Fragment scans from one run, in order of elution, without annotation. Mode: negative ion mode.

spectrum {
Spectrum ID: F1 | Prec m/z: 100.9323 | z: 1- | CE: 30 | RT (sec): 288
89.9891 / 14
93.9071 / 16
100.9324 / 999
}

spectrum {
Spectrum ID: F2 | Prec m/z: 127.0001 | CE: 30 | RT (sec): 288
101.5396 / 999
108.5541 / 985
}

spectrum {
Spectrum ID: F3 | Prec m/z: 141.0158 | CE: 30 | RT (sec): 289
134.3405 / 999
}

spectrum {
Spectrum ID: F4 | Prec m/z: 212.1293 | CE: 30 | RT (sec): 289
92.0493 / 341
136.0424 / 220
141.0004 / 325
146.0966 / 431
148.1122 / 999
156.0112 / 187
}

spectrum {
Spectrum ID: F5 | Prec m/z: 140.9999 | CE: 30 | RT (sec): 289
70.0458 / 656
71.1783 / 639
74.4122 / 799
86.4992 / 804
92.2890 / 999
}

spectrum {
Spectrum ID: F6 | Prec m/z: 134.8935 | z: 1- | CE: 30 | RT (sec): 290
112.2404 / 12
134.8936 / 999
}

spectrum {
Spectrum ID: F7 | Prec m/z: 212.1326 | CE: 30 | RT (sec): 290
92.0494 / 303
134.0269 / 66
136.0427 / 217
141.0004 / 307
146.0965 / 474
148.1122 / 999
156.0114 / 195
212.1318 / 65
}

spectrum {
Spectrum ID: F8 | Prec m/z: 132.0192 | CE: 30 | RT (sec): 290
77.0133 / 999
91.0286 / 837
123.1273 / 470
}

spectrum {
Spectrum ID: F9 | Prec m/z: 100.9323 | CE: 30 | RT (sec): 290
99.9246 / 657
100.9324 / 999
}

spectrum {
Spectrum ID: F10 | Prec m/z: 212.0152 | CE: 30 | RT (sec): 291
92.0493 / 295
134.0272 / 61
136.0426 / 203
141.0004 / 280
146.0964 / 446
148.1122 / 999
156.0115 / 225
212.0131 / 72
}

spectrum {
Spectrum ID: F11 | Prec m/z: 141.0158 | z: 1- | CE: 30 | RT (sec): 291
73.8719 / 219
74.6793 / 198
97.2466 / 204
108.5765 / 265
141.0195 / 999
}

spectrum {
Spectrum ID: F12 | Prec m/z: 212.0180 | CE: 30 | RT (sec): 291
92.0493 / 298
134.0271 / 73
136.0424 / 213
141.0003 / 247
146.0965 / 446
148.1121 / 999
156.0115 / 220
}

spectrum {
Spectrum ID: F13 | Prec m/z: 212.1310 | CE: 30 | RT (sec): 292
92.0493 / 278
136.0428 / 206
141.0003 / 273
146.0965 / 439
148.1122 / 999
156.0116 / 173
}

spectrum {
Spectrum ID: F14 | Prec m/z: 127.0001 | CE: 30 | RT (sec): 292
71.0045 / 836
86.0069 / 849
87.8642 / 835
94.8871 / 849
105.9384 / 999
109.0616 / 895
115.8782 / 937
}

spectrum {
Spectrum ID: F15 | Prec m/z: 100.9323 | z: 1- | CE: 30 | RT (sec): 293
99.9246 / 698
100.9324 / 999
}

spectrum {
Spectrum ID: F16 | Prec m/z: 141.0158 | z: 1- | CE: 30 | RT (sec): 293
70.5519 / 208
75.4453 / 217
114.0091 / 284
118.6296 / 229
141.0195 / 999
}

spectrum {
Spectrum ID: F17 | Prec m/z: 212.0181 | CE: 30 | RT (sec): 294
92.0493 / 306
134.0266 / 55
136.0425 / 229
141.0006 / 305
146.0965 / 485
148.1121 / 999
156.0114 / 228
}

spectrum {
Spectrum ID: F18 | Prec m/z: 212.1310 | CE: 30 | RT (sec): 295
92.0492 / 266
134.0269 / 77
136.0429 / 212
141.0005 / 324
146.0964 / 447
148.1122 / 999
156.0115 / 212
}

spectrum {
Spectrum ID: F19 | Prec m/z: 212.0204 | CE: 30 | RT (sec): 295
92.0494 / 317
136.0427 / 210
141.0005 / 292
146.0965 / 462
148.1122 / 999
156.0117 / 192
}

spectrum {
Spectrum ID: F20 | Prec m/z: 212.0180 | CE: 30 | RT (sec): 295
92.0494 / 298
134.0272 / 67
136.0426 / 217
141.0004 / 310
146.0965 / 487
148.1121 / 999
156.0113 / 205
}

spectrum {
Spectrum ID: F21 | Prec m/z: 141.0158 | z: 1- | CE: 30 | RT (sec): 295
94.4656 / 223
127.9425 / 232
141.0194 / 999
}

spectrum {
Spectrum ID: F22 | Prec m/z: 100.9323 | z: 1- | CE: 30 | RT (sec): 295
99.9246 / 855
100.9323 / 999
}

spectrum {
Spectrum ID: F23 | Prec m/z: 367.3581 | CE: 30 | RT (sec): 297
367.2462 / 11
367.3580 / 999
}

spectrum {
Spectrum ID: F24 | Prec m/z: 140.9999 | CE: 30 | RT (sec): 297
79.8042 / 802
100.8952 / 872
124.4615 / 999
}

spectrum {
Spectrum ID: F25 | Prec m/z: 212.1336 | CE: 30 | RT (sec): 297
92.0492 / 281
134.0272 / 61
136.0428 / 196
141.0003 / 311
146.0965 / 491
148.1121 / 999
156.0116 / 227
}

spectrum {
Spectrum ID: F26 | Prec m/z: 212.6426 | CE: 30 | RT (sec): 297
92.0494 / 382
93.0333 / 43
93.0526 / 96
134.0256 / 70
136.0427 / 328
137.0463 / 45
141.0005 / 485
142.0039 / 125
146.0965 / 457
147.1000 / 300
148.1121 / 999
149.1158 / 637
156.0115 / 283
157.0148 / 96
}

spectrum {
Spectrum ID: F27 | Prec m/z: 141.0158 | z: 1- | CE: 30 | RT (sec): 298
90.3316 / 453
141.0197 / 999
}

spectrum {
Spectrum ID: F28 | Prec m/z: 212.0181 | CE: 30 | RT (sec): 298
92.0493 / 278
134.0270 / 55
136.0427 / 203
141.0004 / 318
146.0965 / 413
148.1121 / 999
156.0114 / 176
}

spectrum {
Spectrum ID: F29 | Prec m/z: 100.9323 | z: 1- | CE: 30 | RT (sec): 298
85.5992 / 17
100.9324 / 999
}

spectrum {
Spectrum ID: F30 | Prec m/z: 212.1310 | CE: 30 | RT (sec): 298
92.0493 / 266
136.0428 / 195
141.0005 / 285
146.0965 / 414
148.1122 / 999
156.0114 / 215
}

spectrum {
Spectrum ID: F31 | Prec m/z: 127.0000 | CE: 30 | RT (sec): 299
71.9311 / 956
122.5748 / 999
}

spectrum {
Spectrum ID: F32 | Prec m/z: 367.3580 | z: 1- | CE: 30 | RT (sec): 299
91.8370 / 12
367.3581 / 999
}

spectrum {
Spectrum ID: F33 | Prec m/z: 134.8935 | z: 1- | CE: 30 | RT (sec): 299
97.0623 / 8
99.9248 / 18
134.8935 / 999
}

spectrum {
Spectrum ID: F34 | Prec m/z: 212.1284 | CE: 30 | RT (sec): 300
92.0493 / 312
134.0266 / 62
136.0428 / 213
141.0005 / 287
146.0965 / 474
148.1122 / 999
156.0113 / 194
}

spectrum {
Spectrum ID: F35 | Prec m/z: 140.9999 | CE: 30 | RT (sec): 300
76.8288 / 999
134.1804 / 865
}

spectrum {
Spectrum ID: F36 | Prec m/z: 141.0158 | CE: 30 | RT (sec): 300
79.6735 / 589
128.1171 / 631
141.0195 / 999
}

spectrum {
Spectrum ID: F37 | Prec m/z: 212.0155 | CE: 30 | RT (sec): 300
92.0493 / 298
136.0427 / 230
141.0006 / 311
146.0964 / 451
148.1122 / 999
156.0112 / 207
}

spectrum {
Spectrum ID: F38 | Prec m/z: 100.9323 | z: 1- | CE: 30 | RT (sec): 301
99.9245 / 712
100.9324 / 999
}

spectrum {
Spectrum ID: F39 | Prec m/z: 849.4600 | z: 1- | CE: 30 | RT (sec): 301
78.9577 / 212
99.9246 / 30
100.9323 / 63
115.9196 / 152
116.9274 / 133
152.9947 / 123
164.9044 / 20
172.9540 / 85
179.8915 / 201
180.8988 / 99
196.8945 / 162
235.9182 / 79
236.9256 / 115
252.9200 / 35
269.2490 / 469
369.1750 / 20
417.1469 / 20
449.1407 / 170
488.1618 / 27
489.1740 / 26
562.2009 / 26
758.4193 / 167
801.4342 / 31
813.4400 / 29
849.4597 / 999
}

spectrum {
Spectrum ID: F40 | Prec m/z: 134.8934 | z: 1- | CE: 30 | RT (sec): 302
99.9241 / 11
134.8935 / 999
}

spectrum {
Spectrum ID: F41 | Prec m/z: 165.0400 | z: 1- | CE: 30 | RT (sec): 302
149.0086 / 999
165.0401 / 316
}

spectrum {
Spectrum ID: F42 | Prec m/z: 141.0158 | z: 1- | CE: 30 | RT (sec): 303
96.4178 / 506
129.3945 / 526
132.8249 / 532
141.0195 / 999
}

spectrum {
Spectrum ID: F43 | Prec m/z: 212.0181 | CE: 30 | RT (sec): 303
92.0493 / 281
136.0426 / 236
141.0003 / 317
146.0966 / 450
148.1121 / 999
156.0113 / 229
212.0150 / 60
}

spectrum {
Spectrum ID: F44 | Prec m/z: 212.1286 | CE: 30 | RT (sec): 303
92.0493 / 288
136.0426 / 234
141.0004 / 308
146.0965 / 461
148.1121 / 999
156.0118 / 227
}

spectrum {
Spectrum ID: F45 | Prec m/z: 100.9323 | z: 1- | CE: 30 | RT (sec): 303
82.0795 / 14
97.0966 / 13
100.9324 / 999
}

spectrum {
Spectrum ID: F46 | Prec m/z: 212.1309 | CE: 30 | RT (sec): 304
92.0494 / 286
136.0426 / 195
141.0004 / 293
146.0965 / 505
148.1121 / 999
156.0115 / 222
}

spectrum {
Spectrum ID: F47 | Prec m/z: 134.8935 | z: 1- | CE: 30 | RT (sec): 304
99.9246 / 17
134.8935 / 999
}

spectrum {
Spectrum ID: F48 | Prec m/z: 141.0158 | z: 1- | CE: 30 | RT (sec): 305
114.0094 / 270
120.0332 / 226
126.9009 / 245
141.0195 / 999
}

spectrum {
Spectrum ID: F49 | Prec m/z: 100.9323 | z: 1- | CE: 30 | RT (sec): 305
94.7591 / 10
100.9323 / 999
}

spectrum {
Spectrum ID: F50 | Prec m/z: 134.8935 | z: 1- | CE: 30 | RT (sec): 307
99.9247 / 23
134.8935 / 999
}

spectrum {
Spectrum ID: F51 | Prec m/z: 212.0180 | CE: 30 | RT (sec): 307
92.0493 / 331
134.0268 / 67
136.0425 / 230
141.0004 / 261
146.0965 / 464
148.1121 / 999
156.0116 / 227
}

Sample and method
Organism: Homo sapiens
Instrument: Thermo Q Exactive HF hybrid Orbitrap
Material: iPSC-derived cardiomyocytes
Mass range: lowmz
Genotype: HADHA knockout
Time: 6 days
Treatment: fatty acid supplementation
Method: reversed phase C18, negative mode
Project: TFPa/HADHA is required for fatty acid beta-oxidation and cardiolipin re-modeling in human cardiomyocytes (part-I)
